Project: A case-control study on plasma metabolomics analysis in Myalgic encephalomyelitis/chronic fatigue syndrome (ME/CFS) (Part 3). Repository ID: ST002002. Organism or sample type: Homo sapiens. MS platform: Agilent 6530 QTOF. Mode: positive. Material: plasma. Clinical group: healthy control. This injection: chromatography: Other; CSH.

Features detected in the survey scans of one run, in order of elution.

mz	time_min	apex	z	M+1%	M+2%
371.313	3.16	7.2e3	-	-	-
414.265	3.16	7.1e3	-	-	-
876.661	3.17	4.9e3	1	58	-
302.142	3.17	3.9e3	-	-	-
430.368	3.18	5.4e3	-	-	-
151.095	3.18	3.6e3	-	-	-
832.634	3.19	7.9e3	-	-	-
788.608	3.19	5.5e3	1	60	-
146.153	3.19	5.2e3	-	-	-
592.949	3.19	4.6e3	-	-	-
560.950	3.19	3.9e3	-	-	-
199.175	3.19	2.8e3	-	-	-
750.555	3.19	2.4e3	-	-	-
340.391	3.20	8.9e3	1	31	-
450.360	3.20	4.0e3	-	-	-
255.237	3.20	4.2e3	-	-	-
323.194	3.20	4.2e3	-	-	-
138.124	3.20	3.6e3	-	-	-
272.258	3.20	3.0e3	-	-	-
551.927	3.21	7.1e3	-	-	-
744.580	3.21	5.4e3	1	41	-
302.148	3.21	3.8e3	-	-	-
700.556	3.22	5.1e3	1	45	-
367.267	3.23	8.0e3	-	-	-
310.309	3.23	7.7e3	1	29	-
544.922	3.23	4.7e3	-	-	-
331.278	3.23	3.7e3	-	-	-
383.314	3.23	3.3e3	-	-	-
725.516	3.23	2.9e3	2	64	-
480.397	3.24	8.1e3	-	-	-
656.530	3.24	4.9e3	-	-	-
759.130	3.24	4.1e3	-	-	-
430.379	3.24	3.6e3	-	-	-
536.913	3.24	3.4e3	-	-	-
494.405	3.24	3.3e3	-	-	-
587.944	3.24	3.2e3	2	66	-
341.303	3.24	3.1e3	-	-	-
518.885	3.24	3.0e3	-	-	-
432.396	3.24	2.8e3	-	-	-
218.126	3.24	2.4e3	-	-	-
449.325	3.24	2.3e3	-	-	-
489.313	3.25	8.8e3	-	-	-
377.343	3.25	4.0e3	-	-	-
502.823	3.25	3.8e3	-	-	-
465.381	3.25	3.5e3	-	-	-
205.187	3.25	3.2e3	-	-	-
504.827	3.25	3.0e3	-	-	-
590.433	3.25	5.8e3	-	-	-
162.115	3.25	3.1e3	-	-	-
323.199	3.25	3.0e3	-	-	-
703.508	3.25	2.3e3	-	-	-
460.430	3.26	3.8e3	-	-	-
612.501	3.26	3.5e3	-	-	-
256.820	3.27	2.5e3	-	-	-
399.319	3.29	4.4e3	-	-	-
445.366	3.29	3.9e3	-	-	-
524.447	3.29	2.3e3	-	-	-
562.950	3.30	1.0e4	-	-	-
426.200	3.30	4.2e3	-	-	-
596.415	3.30	3.3e3	-	-	-
440.216	3.30	3.0e3	-	-	-
568.376	3.30	2.7e3	-	-	-
352.109	3.30	2.4e3	-	-	-
480.402	3.31	5.1e3	-	-	-
214.091	3.31	3.0e3	-	-	-
637.966	3.31	2.4e3	-	-	-
152.047	3.33	2.4e3	-	-	-
125.103	3.34	9.1e3	-	-	-
250.987	3.34	4.2e3	-	-	-
255.236	3.35	5.0e3	-	-	-
228.105	3.35	3.3e3	-	-	-
791.555	3.35	2.8e3	2	101	-
255.233	3.35	5.1e3	-	-	-
267.255	3.35	5.0e3	-	-	-
769.545	3.35	4.8e3	2	59	-
593.950	3.35	2.7e3	-	-	-
341.303	3.35	2.7e3	-	-	-
446.414	3.35	2.6e3	-	-	-
747.531	3.36	6.5e3	2	106	-
606.972	3.37	4.3e3	-	-	-
138.126	3.37	3.7e3	-	-	-
725.520	3.38	8.6e3	2	109	-
300.145	3.38	7.1e3	-	-	-
242.226	3.38	3.5e3	-	-	-
703.505	3.39	1.0e4	2	98	-
197.176	3.39	4.7e3	-	-	-
250.989	3.39	4.1e3	-	-	-
198.861	3.39	2.3e3	-	-	-
458.406	3.39	2.8e3	-	-	-
559.949	3.41	8.0e3	-	-	-
258.099	3.41	4.8e3	-	-	-
545.929	3.41	3.5e3	-	-	-
1300.918	3.41	3.1e3	-	-	-
272.261	3.41	2.9e3	-	-	-
281.166	3.41	2.5e3	-	-	-
214.093	3.41	2.3e3	-	-	-
1256.907	3.42	3.9e3	1	69	-
565.403	3.42	3.4e3	-	-	-
691.418	3.43	6.5e3	1	47	-
167.033	3.43	6.3e3	-	-	-
300.149	3.43	5.9e3	-	-	-
261.147	3.44	8.4e3	-	-	-
429.240	3.44	4.0e3	-	-	-
449.334	3.44	2.8e3	-	-	-
390.286	3.44	2.8e3	-	-	-
166.100	3.44	5.1e3	-	-	-
1212.872	3.44	4.5e3	1	74	-
178.119	3.44	3.5e3	-	-	-
466.389	3.44	2.7e3	-	-	-
1168.848	3.45	6.5e3	-	-	-
1124.822	3.46	6.6e3	1	56	-
369.426	3.46	5.7e3	-	-	-
372.320	3.46	2.9e3	-	-	-
205.186	3.46	2.8e3	-	-	-
152.104	3.46	2.3e3	-	-	-
371.314	3.47	6.5e3	-	-	-
458.418	3.47	4.1e3	-	-	-
1080.796	3.49	7.6e3	1	68	31
460.432	3.49	2.4e3	-	-	-
425.445	3.49	7.8e3	-	-	-
258.100	3.49	4.0e3	-	-	-
219.205	3.49	2.4e3	-	-	-
1036.767	3.50	7.9e3	1	57	-
255.234	3.50	5.7e3	-	-	-
146.154	3.51	5.1e3	-	-	-
151.097	3.51	3.0e3	-	-	-
992.744	3.52	1.1e4	1	49	-
453.227	3.52	5.0e3	-	-	-
352.247	3.52	3.4e3	-	-	-
416.336	3.52	3.0e3	-	-	-
153.136	3.52	2.8e3	-	-	-
374.327	3.52	2.6e3	-	-	-
205.190	3.53	2.9e3	-	-	-
144.982	3.53	2.6e3	-	-	-
256.817	3.53	2.4e3	-	-	-
269.245	3.54	2.5e3	-	-	-
615.435	3.54	2.3e3	-	-	-
338.092	3.55	4.5e3	-	-	-
548.922	3.55	4.3e3	-	-	-
350.306	3.55	4.0e3	-	-	-
461.358	3.55	2.6e3	-	-	-
331.281	3.55	2.4e3	-	-	-
256.820	3.56	2.4e3	-	-	-
440.221	3.56	2.3e3	-	-	-
545.932	3.57	3.6e3	-	-	-
240.227	3.58	7.6e3	-	-	-
371.313	3.58	3.9e3	-	-	-
451.461	3.58	3.8e3	1	31	-
339.340	3.58	3.1e3	-	-	-
153.131	3.58	2.8e3	-	-	-
276.196	3.58	2.4e3	-	-	-
364.356	3.59	7.5e3	1	30	-
125.102	3.59	9.6e3	-	-	-
480.399	3.59	4.9e3	-	-	-
214.092	3.59	2.9e3	-	-	-
239.152	3.59	2.7e3	-	-	-
153.136	3.60	3.0e3	-	-	-
568.428	3.62	6.9e3	1	37	-
382.375	3.62	5.1e3	-	-	-
138.126	3.62	4.6e3	-	-	-
323.194	3.62	3.6e3	-	-	-
269.251	3.62	2.3e3	-	-	-
566.425	3.63	5.1e3	-	-	-
453.229	3.63	4.5e3	-	-	-
440.215	3.63	3.7e3	-	-	-
214.089	3.63	3.1e3	-	-	-
139.122	3.64	8.8e3	-	-	-
647.511	3.64	6.5e3	-	-	-
381.366	3.64	2.8e3	-	-	-
364.353	3.64	2.6e3	-	-	-
722.548	3.64	2.5e3	-	-	-
728.588	3.64	1.1e4	1	42	11
205.186	3.64	2.8e3	-	-	-
197.176	3.65	4.6e3	-	-	-
242.120	3.66	4.3e3	-	-	-
624.447	3.66	3.7e3	-	-	-
504.821	3.66	2.7e3	-	-	-
684.563	3.67	8.1e3	1	59	-
606.976	3.67	3.6e3	-	-	-
494.411	3.67	3.4e3	-	-	-
228.106	3.68	4.2e3	-	-	-
416.343	3.68	2.6e3	-	-	-
380.278	3.69	9.9e3	-	-	-
464.383	3.69	9.4e3	-	-	-
300.147	3.69	6.7e3	-	-	-
702.213	3.69	6.6e3	1	55	53
533.905	3.69	4.9e3	-	-	-
381.290	3.69	4.6e3	-	-	-
761.144	3.69	4.6e3	1	46	-
166.099	3.69	4.2e3	-	-	-
270.021	3.69	3.9e3	-	-	-
748.041	3.69	2.7e3	-	-	-
675.675	3.69	9.9e3	1	37	-
439.461	3.69	9.2e3	-	-	-
425.443	3.69	6.6e3	1	35	-
360.320	3.69	5.0e3	-	-	-
258.097	3.69	3.9e3	-	-	-
411.425	3.69	3.7e3	-	-	-
206.089	3.69	3.7e3	-	-	-
153.135	3.69	3.5e3	-	-	-
